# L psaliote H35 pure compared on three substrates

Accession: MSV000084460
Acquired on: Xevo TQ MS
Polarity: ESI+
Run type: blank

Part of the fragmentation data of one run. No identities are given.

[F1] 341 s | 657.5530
{"m_z": [279.2282, 319.2234, 320.2243, 339.2892, 354.2418, 375.2485, 376.2558, 379.2669, 417.1898], "I": [9, 100, 9, 9, 10, 73, 12, 11, 16]}

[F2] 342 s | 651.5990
{"m_z": [83.0865, 93.0723, 107.0897, 111.0877, 123.1203, 161.1311, 177.1038, 184.0715, 245.2182, 261.2130, 268.0931, 309.0917, 309.1079, 321.1000, 338.2879, 339.2891, 340.2924, 353.1467, 353.2736, 353.3078, 359.8079, 364.0466, 384.2259, 413.3814, 473.1485, 493.4002, 524.5046, 531.2187, 549.0510, 570.2330, 571.2440, 575.1536, 601.5246, 619.5248, 633.5482, 647.4136], "I": [9, 14, 8, 9, 8, 9, 11, 22, 12, 9, 9, 43, 14, 10, 11, 100, 16, 8, 20, 28, 8, 15, 12, 11, 22, 9, 9, 29, 8, 10, 8, 29, 15, 9, 12, 14]}

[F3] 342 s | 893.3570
{"m_z": [87.0450, 109.0994, 175.1523, 203.1805, 262.2227, 278.0642, 279.2346, 335.2484, 335.2639, 343.1879, 378.3492, 465.0437, 500.5494, 507.3890, 514.4009, 523.4481, 528.1804, 535.7905, 541.4383, 549.4028, 565.5573, 578.4182, 597.4632, 597.4911, 599.4911, 611.4700, 613.4644, 613.4847, 613.5113, 616.4273, 661.4575, 686.6954, 696.8047, 772.6066, 773.4915, 774.0138], "I": [27, 25, 50, 26, 22, 27, 50, 28, 29, 31, 36, 30, 24, 44, 33, 49, 56, 23, 100, 27, 33, 29, 27, 33, 26, 38, 33, 34, 40, 28, 30, 24, 47, 63, 35, 45]}

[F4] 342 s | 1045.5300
{"m_z": [95.0849, 177.0564, 281.1186, 335.0523, 337.1551, 355.1588, 364.3329, 379.0954, 439.9250, 505.2419, 513.0797, 533.3474, 549.1912, 560.7195, 568.3608, 570.3582, 601.1199, 612.4794, 613.1308, 646.4110, 704.2963, 705.7599, 711.1453, 764.2699, 765.3026, 769.0831, 783.2482, 800.2550, 805.8519, 831.9912, 842.3270, 887.0021, 889.1223, 954.4586, 999.3688, 1000.3569], "I": [29, 72, 24, 44, 21, 34, 36, 100, 25, 31, 20, 21, 21, 21, 27, 30, 21, 27, 24, 23, 24, 22, 26, 21, 47, 29, 24, 21, 20, 45, 36, 23, 20, 47, 81, 36]}

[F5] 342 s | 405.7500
{"m_z": [83.0517, 149.0182, 149.1534, 155.0699, 155.0809, 160.9930, 193.0490, 195.1452, 211.1293, 211.1528, 215.1735, 215.7920, 237.0855, 251.0467, 251.0631, 252.0561, 271.2366, 278.9050, 279.2275, 281.1766, 308.0174, 308.9194, 319.2103, 325.0703, 325.2045, 343.1436, 352.9897, 365.1606, 366.6793, 368.8218, 370.3092, 371.2990, 372.2940, 384.2387, 388.3297, 389.2645], "I": [22, 30, 43, 48, 44, 27, 48, 26, 41, 48, 32, 30, 31, 28, 27, 77, 53, 35, 23, 27, 34, 23, 23, 29, 49, 34, 73, 23, 27, 100, 49, 81, 24, 35, 26, 23]}

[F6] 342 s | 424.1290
{"m_z": [81.0746, 85.0629, 149.1404, 154.1238, 176.1545, 177.1645, 191.0428, 201.0163, 203.1381, 209.1355, 216.1827, 233.0354, 238.1189, 241.0773, 243.2141, 250.0509, 253.0938, 259.1195, 269.1583, 311.1075, 315.1253, 315.2516, 323.9420, 325.8406, 344.7067, 353.1683, 353.2764, 370.2939, 371.2731, 371.3010, 388.3226, 389.3020, 390.3013, 403.8886, 405.3492, 406.2280], "I": [15, 13, 15, 9, 9, 16, 9, 13, 16, 13, 12, 10, 12, 11, 17, 11, 18, 10, 23, 9, 12, 10, 29, 10, 11, 15, 35, 19, 13, 100, 51, 41, 13, 12, 14, 14]}

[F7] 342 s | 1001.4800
{"m_z": [125.0664, 155.0752, 175.8752, 184.0656, 199.1052, 387.1147, 424.8980, 485.2548, 514.9901, 521.1435, 522.1667, 541.1361, 547.1813, 567.5986, 609.4427, 638.4784, 650.4825, 713.1921, 715.2177, 719.2440, 720.2592, 721.2461, 734.0390, 734.3883, 735.8021, 757.5619, 763.2631, 781.9911, 818.2875, 908.3635, 943.7311, 955.3015, 955.3386, 956.3370, 957.3881, 999.7394], "I": [27, 26, 26, 48, 30, 24, 29, 27, 65, 27, 49, 29, 25, 38, 25, 29, 46, 100, 42, 73, 69, 27, 32, 33, 25, 34, 31, 37, 26, 31, 32, 69, 37, 36, 31, 33]}

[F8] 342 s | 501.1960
{"m_z": [166.9829, 243.0736, 247.2099, 251.0443, 257.0660, 259.0760, 285.1061, 304.2717, 335.0211, 337.1215, 360.0777, 378.7033, 379.1608, 380.1160, 380.1340, 381.1177, 385.1001, 398.1299, 399.1450, 400.2085, 421.1462, 421.2313, 422.1360, 422.1610, 422.8650, 423.1528, 423.2213, 426.0999, 439.1595, 440.1521, 457.2144, 458.2261, 462.5486, 463.3102, 473.3172, 501.1924], "I": [4, 3, 5, 3, 5, 4, 3, 3, 3, 3, 3, 4, 4, 10, 14, 13, 7, 4, 4, 5, 45, 6, 50, 26, 4, 15, 4, 4, 6, 9, 9, 4, 6, 7, 4, 100]}

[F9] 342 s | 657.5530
{"m_z": [269.1333, 319.2272, 375.2455, 376.2575, 497.7871, 546.2166, 574.2108], "I": [16, 88, 100, 23, 14, 16, 16]}

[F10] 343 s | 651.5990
{"m_z": [68.0531, 81.0731, 89.0616, 95.0833, 123.1166, 159.1117, 184.0713, 204.0222, 248.2501, 261.2162, 263.2393, 265.2468, 279.2325, 280.2355, 300.2449, 309.0909, 332.9595, 339.2916, 340.2887, 353.2718, 355.2838, 356.2930, 369.3000, 370.3054, 458.0780, 473.1467, 475.1467, 478.1678, 494.3961, 531.0447, 531.2281, 545.1713, 617.5164, 618.5173, 619.5296, 620.5284], "I": [7, 9, 7, 6, 6, 7, 14, 8, 6, 6, 9, 9, 18, 13, 7, 24, 6, 100, 11, 28, 21, 9, 10, 9, 12, 10, 7, 7, 9, 10, 13, 8, 20, 16, 14, 16]}

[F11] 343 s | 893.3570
{"m_z": [135.1134, 184.0755, 209.1314, 259.1992, 261.2130, 263.2363, 277.2111, 279.2300, 335.2367, 355.2988, 360.1297, 398.0261, 441.9356, 475.3545, 483.1266, 521.4426, 529.6465, 536.2148, 553.9952, 559.1201, 594.4701, 595.4584, 596.4643, 597.4998, 607.3681, 613.4737, 614.4860, 615.5133, 625.6745, 660.4805, 714.0400, 759.1807, 839.4332, 875.6976, 884.9261, 891.7421], "I": [42, 51, 34, 33, 62, 44, 58, 100, 68, 55, 57, 38, 75, 66, 64, 70, 37, 39, 44, 46, 40, 79, 51, 41, 52, 81, 39, 58, 37, 38, 38, 78, 52, 73, 58, 34]}

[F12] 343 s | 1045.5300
{"m_z": [148.9859, 184.0786, 188.9996, 273.0283, 283.2604, 291.2212, 309.1011, 332.1496, 339.2847, 350.1564, 375.1045, 405.1632, 442.0398, 446.9025, 502.3109, 503.1764, 547.8703, 575.2762, 599.7168, 645.3646, 659.3148, 682.9521, 701.1365, 703.3794, 708.8592, 719.3973, 723.8748, 729.2470, 772.9725, 824.7306, 832.8829, 877.6583, 894.1490, 943.5638, 998.8706, 999.3436], "I": [52, 55, 48, 41, 33, 64, 41, 87, 41, 37, 80, 45, 44, 47, 44, 34, 53, 39, 77, 58, 33, 42, 100, 33, 33, 39, 62, 75, 75, 37, 42, 87, 53, 47, 50, 39]}

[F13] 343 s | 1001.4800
{"m_z": [105.0674, 143.0150, 154.1461, 266.1494, 274.9515, 331.1294, 339.2856, 372.1520, 392.0735, 477.2061, 495.9669, 503.3425, 521.1422, 528.0873, 540.1588, 546.2060, 547.2678, 549.3083, 613.4750, 648.4643, 651.1863, 669.7112, 675.4175, 707.2152, 719.2454, 733.7888, 755.0318, 757.2378, 764.1899, 775.4132, 779.3237, 783.1148, 871.9114, 880.8679, 908.2378, 955.3180], "I": [9, 8, 100, 63, 10, 9, 20, 14, 9, 16, 11, 10, 8, 9, 11, 13, 8, 25, 14, 19, 9, 28, 9, 8, 20, 9, 16, 20, 8, 9, 9, 10, 9, 12, 19, 21]}

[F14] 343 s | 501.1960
{"m_z": [119.9541, 138.0891, 176.1390, 202.8003, 205.1016, 225.0354, 238.9858, 257.0690, 271.0724, 299.1165, 333.8079, 337.2182, 352.0539, 379.1048, 380.1016, 380.1235, 381.1228, 387.1025, 398.1350, 399.1265, 421.1464, 421.2255, 422.1152, 422.1437, 422.2390, 423.1370, 423.2324, 426.3914, 433.3370, 440.1599, 443.2538, 463.1459, 464.1126, 464.1486, 483.3743, 501.1952], "I": [3, 3, 5, 20, 3, 3, 4, 4, 6, 6, 3, 7, 4, 3, 7, 12, 21, 10, 15, 4, 84, 9, 7, 100, 7, 18, 3, 5, 5, 12, 3, 26, 4, 4, 4, 78]}

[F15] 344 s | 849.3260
{"m_z": [145.0345, 184.0718, 209.1329, 221.0542, 246.1090, 275.2045, 288.0285, 293.9602, 309.0836, 309.1030, 311.0876, 342.3142, 349.1551, 349.1867, 395.2614, 404.2385, 408.7348, 430.1106, 478.9990, 489.2370, 507.1247, 519.3652, 524.4114, 525.1891, 527.7393, 537.1758, 545.1848, 564.0963, 600.3098, 611.2183, 623.5568, 660.4611, 707.3577, 708.6768, 711.2982, 772.9727], "I": [20, 100, 15, 21, 19, 16, 11, 17, 12, 37, 14, 12, 14, 12, 11, 12, 18, 12, 33, 13, 11, 14, 12, 20, 13, 14, 14, 11, 11, 19, 20, 30, 17, 14, 44, 15]}

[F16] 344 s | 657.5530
{"m_z": [190.8522, 191.1104, 299.2192, 319.2229, 320.2201, 364.3752, 375.2495, 376.2523, 531.2045, 558.5745], "I": [13, 10, 11, 97, 15, 10, 100, 14, 10, 12]}

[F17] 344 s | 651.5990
{"m_z": [73.0570, 89.0614, 91.0556, 125.0030, 147.1185, 184.0724, 219.1303, 246.2284, 261.2219, 279.2271, 309.1010, 310.1009, 335.1506, 337.2770, 339.2874, 340.2914, 341.2864, 353.2747, 353.3051, 355.2879, 389.1989, 473.1444, 493.3709, 493.3942, 531.0489, 531.2136, 541.6837, 545.1644, 562.2427, 572.2435, 601.5123, 614.3334, 617.5142, 619.5236, 620.5649, 633.5165], "I": [15, 11, 9, 9, 20, 52, 9, 14, 12, 9, 28, 24, 13, 14, 100, 32, 11, 53, 15, 18, 10, 21, 11, 10, 22, 12, 10, 12, 10, 24, 14, 12, 14, 24, 11, 10]}

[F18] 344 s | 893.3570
{"m_z": [121.1047, 131.0860, 173.1341, 175.1516, 184.0731, 189.1659, 199.1520, 232.2192, 235.1736, 262.2286, 279.2349, 295.2397, 309.1010, 432.9537, 465.1407, 478.2779, 493.0123, 501.3899, 504.3209, 509.6209, 540.4525, 552.1838, 573.4585, 595.4527, 595.4795, 597.4995, 598.4874, 609.4704, 613.4734, 613.4954, 617.5524, 670.7010, 705.5788, 784.6616, 853.9935, 869.4256], "I": [16, 19, 32, 16, 19, 20, 32, 21, 19, 65, 21, 28, 46, 30, 17, 23, 16, 17, 37, 46, 19, 26, 19, 26, 16, 100, 31, 35, 53, 30, 38, 17, 17, 25, 18, 20]}

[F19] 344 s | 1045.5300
{"m_z": [97.1018, 145.0349, 149.0625, 177.0513, 184.0834, 186.0515, 210.0905, 285.9977, 289.1248, 432.8862, 452.9450, 468.3707, 502.2357, 534.3608, 547.6083, 561.9392, 576.2050, 586.7579, 589.8582, 619.2220, 626.8480, 674.8375, 696.4656, 698.4239, 701.4000, 703.3835, 704.3694, 719.3963, 740.8015, 778.0023, 786.3141, 836.7261, 849.5744, 853.4324, 956.5217, 999.3469], "I": [41, 100, 41, 65, 65, 27, 28, 57, 27, 36, 52, 32, 27, 81, 28, 36, 49, 29, 31, 87, 56, 37, 37, 29, 27, 39, 32, 51, 43, 43, 28, 33, 36, 49, 40, 38]}

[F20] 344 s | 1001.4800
{"m_z": [146.0325, 160.0395, 193.0540, 233.0464, 280.2372, 311.8997, 319.2214, 340.2938, 349.1420, 409.1640, 439.7782, 440.9934, 464.0369, 482.0705, 501.2930, 502.3306, 515.9712, 603.5330, 639.0965, 647.1156, 656.2331, 664.8218, 689.4727, 714.0150, 720.1497, 733.9635, 820.2639, 861.2010, 867.2908, 873.6837, 875.0839, 879.8248, 892.7950, 905.9404, 907.4840, 920.1392], "I": [31, 47, 20, 25, 30, 24, 22, 51, 21, 31, 22, 100, 47, 52, 20, 36, 28, 33, 28, 22, 37, 32, 20, 34, 44, 20, 37, 20, 47, 21, 30, 21, 31, 31, 26, 45]}

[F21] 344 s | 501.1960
{"m_z": [243.0191, 257.0670, 261.8682, 267.1060, 270.1482, 271.0771, 271.7979, 281.0467, 307.9815, 319.0516, 339.2868, 379.1004, 379.1240, 380.1028, 380.1247, 381.1217, 381.9130, 398.1242, 420.1408, 420.1562, 421.1492, 421.2741, 422.1412, 422.2976, 422.7964, 423.1346, 423.1545, 424.1417, 439.1167, 439.1553, 440.1569, 443.2586, 458.1151, 463.1439, 464.1499, 501.1927], "I": [5, 6, 4, 3, 4, 4, 3, 4, 3, 4, 3, 6, 5, 13, 39, 29, 5, 6, 4, 9, 87, 3, 100, 3, 3, 5, 7, 8, 3, 9, 13, 5, 4, 17, 8, 85]}

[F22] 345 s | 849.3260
{"m_z": [83.0848, 86.0990, 145.0253, 155.0698, 160.1241, 184.0708, 298.0515, 309.0803, 327.2290, 355.1557, 379.0857, 409.1944, 421.1494, 467.8596, 498.5679, 530.1072, 537.2941, 537.4374, 564.1309, 573.4977, 585.5512, 597.4802, 605.8895, 620.3823, 644.5640, 671.5813, 675.2271, 678.2670, 682.8962, 689.2635, 707.4691, 716.3716, 783.2234, 784.1958, 788.3313, 799.5972], "I": [30, 29, 40, 31, 36, 39, 42, 29, 42, 30, 27, 35, 26, 29, 58, 100, 58, 27, 45, 35, 40, 38, 31, 30, 53, 38, 35, 39, 27, 33, 30, 51, 26, 36, 42, 31]}

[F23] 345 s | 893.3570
{"m_z": [79.0592, 93.0705, 149.1380, 159.1112, 165.1255, 171.1009, 187.1512, 237.0740, 261.2195, 263.2359, 283.2288, 326.2928, 337.2778, 345.2874, 383.2072, 400.3346, 413.2168, 478.3292, 494.0947, 520.4332, 569.2971, 575.3160, 595.4573, 597.4673, 597.4957, 598.4923, 600.7032, 613.4877, 615.5005, 668.9421, 721.6226, 723.0977, 763.8411, 811.5292, 828.2330, 850.5004], "I": [56, 52, 37, 52, 42, 31, 35, 38, 85, 51, 37, 34, 86, 100, 52, 47, 38, 38, 36, 33, 34, 33, 42, 64, 44, 35, 33, 47, 37, 48, 38, 44, 86, 38, 43, 55]}

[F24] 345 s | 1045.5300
{"m_z": [184.0656, 184.0756, 221.0481, 229.1437, 238.0837, 247.0860, 337.1922, 351.1377, 435.0367, 481.1637, 484.0475, 488.2292, 491.3532, 524.1617, 539.2531, 577.1088, 599.4165, 628.4019, 637.0809, 645.3544, 646.3840, 647.3768, 669.1599, 691.2372, 699.4039, 724.5380, 763.2548, 796.2229, 803.2107, 808.4636, 810.6832, 841.3395, 842.3013, 863.1790, 889.1740, 969.3373], "I": [37, 38, 51, 53, 58, 54, 46, 46, 39, 40, 40, 72, 49, 46, 58, 54, 42, 40, 49, 51, 63, 100, 58, 40, 39, 51, 70, 39, 44, 65, 46, 60, 46, 54, 44, 72]}

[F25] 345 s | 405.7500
{"m_z": [141.9575, 155.0625, 159.1176, 169.0999, 169.1139, 193.0469, 205.0038, 214.0316, 217.0449, 229.0708, 244.0890, 244.9213, 249.0514, 251.0496, 252.0526, 253.0514, 255.1706, 257.0763, 266.0923, 269.2250, 281.1046, 299.9572, 303.1933, 307.1155, 307.1254, 308.1099, 322.8433, 323.0200, 323.0356, 327.1628, 351.1773, 367.2084, 368.1577, 370.2310, 381.1850, 389.2460], "I": [17, 18, 18, 19, 22, 17, 18, 34, 29, 20, 16, 24, 16, 100, 43, 18, 29, 31, 23, 16, 22, 25, 17, 33, 17, 84, 17, 20, 27, 19, 18, 22, 20, 19, 17, 19]}

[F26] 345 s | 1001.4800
{"m_z": [85.0277, 149.0562, 212.0405, 279.1098, 302.2440, 303.0801, 317.2227, 339.2906, 342.0093, 354.9645, 383.1270, 404.1902, 411.0991, 424.2009, 484.6980, 493.3853, 534.3025, 541.1863, 552.9938, 602.2182, 615.5074, 634.2464, 653.2086, 655.8654, 677.2842, 688.4066, 694.7070, 713.1973, 719.2490, 782.1940, 812.7748, 819.5540, 847.2498, 879.7086, 999.6536, 999.7119], "I": [26, 37, 33, 21, 38, 24, 20, 100, 30, 28, 21, 25, 37, 20, 19, 20, 24, 21, 20, 19, 30, 27, 21, 19, 27, 20, 20, 29, 23, 19, 22, 28, 38, 26, 26, 21]}

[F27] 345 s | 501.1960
{"m_z": [147.1156, 211.0589, 257.0649, 265.1152, 271.0805, 305.0239, 323.0356, 355.1805, 361.0717, 378.1198, 379.1026, 380.1161, 381.1187, 398.1292, 399.1347, 403.1041, 408.2401, 418.1467, 420.1518, 420.2322, 421.1465, 421.2150, 422.1418, 423.1472, 439.1319, 439.1580, 440.1193, 440.1390, 440.1583, 459.3385, 463.1147, 463.1382, 463.1577, 481.1603, 483.1235, 489.0611], "I": [2, 2, 5, 2, 6, 4, 3, 2, 2, 3, 2, 13, 20, 5, 3, 2, 6, 2, 5, 4, 71, 2, 100, 12, 2, 8, 2, 5, 9, 2, 3, 6, 12, 4, 3, 2]}

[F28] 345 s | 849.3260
{"m_z": [79.0589, 95.0783, 145.0309, 155.0704, 161.0961, 170.9516, 173.0854, 177.0549, 184.0682, 185.0858, 193.0543, 213.1167, 217.0134, 239.1270, 267.0943, 281.1176, 306.1562, 352.1472, 389.2354, 460.3483, 467.1002, 508.2769, 518.3398, 525.1918, 547.3217, 586.8991, 598.3979, 625.7886, 626.9699, 641.2730, 689.2454, 692.4070, 731.2368, 747.7828, 808.2596, 847.4499], "I": [31, 35, 33, 67, 41, 32, 38, 57, 32, 37, 31, 35, 80, 32, 57, 39, 69, 31, 33, 33, 38, 36, 36, 47, 33, 33, 31, 35, 48, 35, 100, 40, 57, 84, 38, 31]}

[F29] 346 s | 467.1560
{"m_z": [109.0989, 110.9796, 155.0706, 171.1069, 177.0193, 186.1391, 193.1628, 223.0036, 237.0751, 241.0415, 248.9214, 306.0687, 321.9890, 322.8045, 325.0082, 329.0342, 337.7796, 346.1447, 352.1309, 354.1717, 362.9626, 385.2860, 386.2984, 389.1744, 392.1764, 414.7393, 419.0501, 427.2496, 428.2411, 438.2839, 450.4216, 451.2611, 453.2051], "I": [100, 17, 16, 26, 22, 14, 28, 27, 16, 31, 27, 14, 17, 18, 15, 14, 15, 24, 15, 17, 29, 45, 14, 19, 14, 23, 62, 100, 19, 17, 27, 14, 66]}

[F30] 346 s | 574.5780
{"m_z": [94.0657, 95.0501, 97.0663, 109.1023, 133.1031, 151.1492, 157.0497, 161.1340, 221.2376, 241.2047, 245.2268, 250.2449, 251.2548, 262.2527, 263.2276, 263.2541, 263.2785, 264.2619, 278.2551, 280.2619, 281.2665, 312.3294, 313.2754, 337.2641, 379.3295, 413.0936, 450.0802, 492.4347, 534.2142, 545.5473, 556.5465, 557.4619, 557.5452, 558.4620, 558.5814, 566.2667], "I": [2, 2, 2, 5, 5, 2, 2, 3, 2, 2, 4, 3, 2, 100, 6, 19, 5, 2, 2, 17, 4, 8, 3, 2, 2, 2, 2, 3, 2, 2, 5, 3, 3, 1, 2, 3]}

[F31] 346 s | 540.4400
{"m_z": [102.0907, 134.0141, 149.1306, 155.0724, 174.1348, 184.1335, 227.1039, 237.8686, 261.2411, 262.2563, 283.2591, 284.2679, 286.0813, 299.0147, 300.2932, 339.1165, 340.3179, 341.3221, 342.3288, 366.3363, 373.7976, 377.1991, 378.1227, 421.1405, 423.2094, 423.4053, 440.6971, 480.0879, 497.1721, 498.2798, 500.3589, 501.3882, 502.3925, 510.6535, 522.3549, 525.4634], "I": [2, 2, 2, 4, 3, 2, 2, 2, 2, 12, 17, 3, 3, 8, 3, 2, 100, 20, 3, 5, 2, 3, 2, 2, 2, 3, 8, 2, 2, 5, 2, 5, 2, 2, 2, 3]}

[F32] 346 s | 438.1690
{"m_z": [95.0841, 97.0682, 109.0636, 109.1071, 123.1201, 138.1094, 154.0095, 155.9797, 163.1411, 165.0954, 166.0665, 184.0700, 185.1294, 210.1815, 215.1783, 216.9946, 219.2064, 231.2211, 255.2064, 312.0356, 315.1644, 327.2141, 336.6599, 379.1866, 381.3452, 381.3667, 382.3625, 383.3431, 388.2883, 396.2638, 397.2849, 399.2162, 399.3603, 400.3633, 417.2429, 419.2556], "I": [3, 11, 10, 3, 2, 3, 2, 2, 3, 4, 9, 4, 3, 4, 4, 2, 2, 2, 4, 3, 3, 8, 8, 2, 9, 2, 3, 6, 3, 3, 3, 3, 100, 30, 4, 3]}

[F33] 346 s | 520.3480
{"m_z": [71.0874, 93.0738, 121.0992, 145.1020, 155.0681, 184.0786, 241.0479, 260.1111, 263.2566, 271.2885, 313.2469, 318.8716, 335.2458, 350.3012, 352.2187, 355.0648, 362.1129, 365.0542, 395.1355, 396.1242, 396.9286, 397.1175, 424.1454, 437.1532, 438.1455, 439.1649, 440.1446, 443.1487, 479.2592, 480.5094, 481.2217, 481.5293, 501.3373, 502.3182, 503.2979, 520.3554], "I": [16, 25, 13, 15, 49, 100, 22, 12, 29, 12, 21, 11, 16, 16, 22, 12, 15, 37, 12, 34, 13, 18, 24, 32, 41, 25, 26, 12, 30, 31, 17, 44, 29, 51, 44, 28]}

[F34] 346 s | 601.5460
{"m_z": [119.0807, 121.1035, 133.0974, 149.1379, 151.1463, 161.1298, 173.1244, 191.0786, 193.0455, 244.2226, 340.3030, 346.1531, 391.3515, 401.7804, 404.9735, 417.0748, 429.0945, 429.1297, 443.9777, 463.0348, 463.2528, 464.0343, 481.0398, 486.0142, 518.1711, 519.0849, 519.1993, 522.0664, 523.0103, 532.1213, 545.4932, 560.3199, 583.4247, 585.4296], "I": [37, 80, 59, 57, 67, 42, 34, 33, 44, 33, 38, 35, 38, 33, 41, 35, 47, 44, 41, 38, 61, 63, 82, 52, 55, 41, 43, 49, 51, 49, 69, 100, 34, 44]}

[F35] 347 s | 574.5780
{"m_z": [94.0579, 95.0875, 119.0835, 123.1177, 147.1124, 177.0493, 221.0786, 246.2284, 250.2359, 250.2488, 251.2514, 254.9314, 254.9608, 258.0352, 262.2538, 263.2327, 263.2575, 264.2600, 280.2631, 281.2490, 281.2638, 307.1292, 312.3306, 382.2254, 405.2227, 411.7566, 444.9097, 462.2668, 503.2064, 520.3583, 544.5394, 545.5359, 556.5226, 556.5517, 557.5368, 557.5624], "I": [2, 2, 2, 2, 2, 2, 1, 1, 1, 5, 1, 1, 1, 2, 100, 2, 13, 3, 18, 1, 5, 1, 4, 2, 2, 2, 4, 1, 2, 2, 1, 2, 2, 7, 3, 2]}

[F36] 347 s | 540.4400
{"m_z": [81.0727, 87.0376, 105.0729, 123.1169, 144.0776, 147.1158, 161.0485, 166.0621, 184.0722, 243.2065, 262.2508, 263.2582, 280.2583, 283.0670, 283.2707, 284.2505, 301.2232, 327.2046, 340.3229, 341.2863, 341.3217, 366.3356, 370.7381, 413.2557, 431.2729, 449.6984, 458.1292, 478.1214, 487.3145, 498.2821, 500.1832, 500.3751, 501.2391, 513.4744, 525.3784, 540.4333], "I": [7, 9, 11, 8, 9, 9, 21, 11, 10, 7, 58, 25, 21, 7, 26, 35, 17, 16, 100, 14, 35, 21, 27, 8, 24, 7, 14, 11, 8, 18, 9, 13, 7, 9, 8, 56]}

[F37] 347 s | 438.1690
{"m_z": [81.0683, 97.0639, 107.0868, 109.0631, 133.0903, 147.1215, 161.1350, 170.0066, 184.0702, 191.1296, 212.9278, 215.1745, 218.1698, 219.2097, 239.0680, 242.0459, 255.2080, 285.1031, 297.2555, 327.3165, 332.1621, 349.2242, 356.1949, 356.2652, 358.9412, 381.3419, 381.3602, 391.1971, 396.4149, 399.1842, 399.3610, 400.3625, 401.2247, 404.3367, 421.3913, 423.2730], "I": [3, 9, 3, 7, 3, 4, 4, 4, 7, 3, 4, 5, 3, 5, 3, 4, 3, 4, 3, 3, 7, 7, 4, 5, 3, 6, 6, 3, 3, 5, 100, 37, 4, 5, 3, 7]}

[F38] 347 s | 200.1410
{"m_z": [74.9367, 76.9299, 96.9626, 97.9648, 100.9693, 106.9901, 107.9908, 116.9592, 116.9692, 116.9784, 117.0426, 117.9374, 117.9615, 119.9593, 120.9720, 130.1218, 139.9822, 141.1027, 141.9642, 142.0763, 145.0998, 158.0027, 158.0686, 164.0806, 174.0950, 182.0973, 183.0424, 185.0926, 185.1001, 186.0954], "I": [100, 57, 26, 31, 19, 21, 31, 29, 20, 51, 40, 19, 75, 25, 29, 46, 24, 28, 20, 28, 50, 21, 35, 19, 22, 19, 29, 47, 92, 57]}

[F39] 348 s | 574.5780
{"m_z": [79.0543, 81.0689, 91.0530, 93.0704, 94.0669, 107.0817, 121.1047, 135.1180, 145.0260, 176.1499, 185.0828, 233.2234, 239.1470, 250.2539, 262.2523, 263.2444, 263.2585, 280.2643, 281.2533, 281.2713, 312.3300, 313.2695, 319.2675, 338.1458, 405.2350, 487.2525, 492.1137, 494.1179, 503.1724, 534.0913, 551.0251, 556.5367, 556.5535, 557.4545, 557.5536, 574.5747], "I": [3, 3, 2, 2, 4, 2, 2, 3, 2, 2, 2, 7, 2, 3, 100, 10, 19, 16, 6, 4, 3, 2, 2, 2, 3, 2, 2, 2, 2, 2, 2, 5, 2, 2, 2, 3]}

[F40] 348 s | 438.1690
{"m_z": [69.0671, 81.0696, 97.0590, 109.0690, 109.1007, 123.1176, 139.0046, 143.1132, 145.0325, 149.1381, 161.1325, 177.1303, 184.0718, 187.0036, 193.1925, 210.1868, 210.7972, 215.1863, 231.1712, 245.2282, 271.1734, 301.2585, 323.2676, 325.2894, 332.1539, 335.1667, 335.9357, 355.1496, 357.1420, 381.3484, 392.2275, 397.2732, 399.3610, 400.3643, 421.3688, 427.1685], "I": [2, 6, 3, 2, 3, 3, 3, 2, 3, 3, 3, 2, 4, 2, 3, 2, 3, 3, 3, 6, 3, 2, 3, 3, 4, 4, 3, 3, 3, 6, 3, 2, 100, 24, 3, 2]}
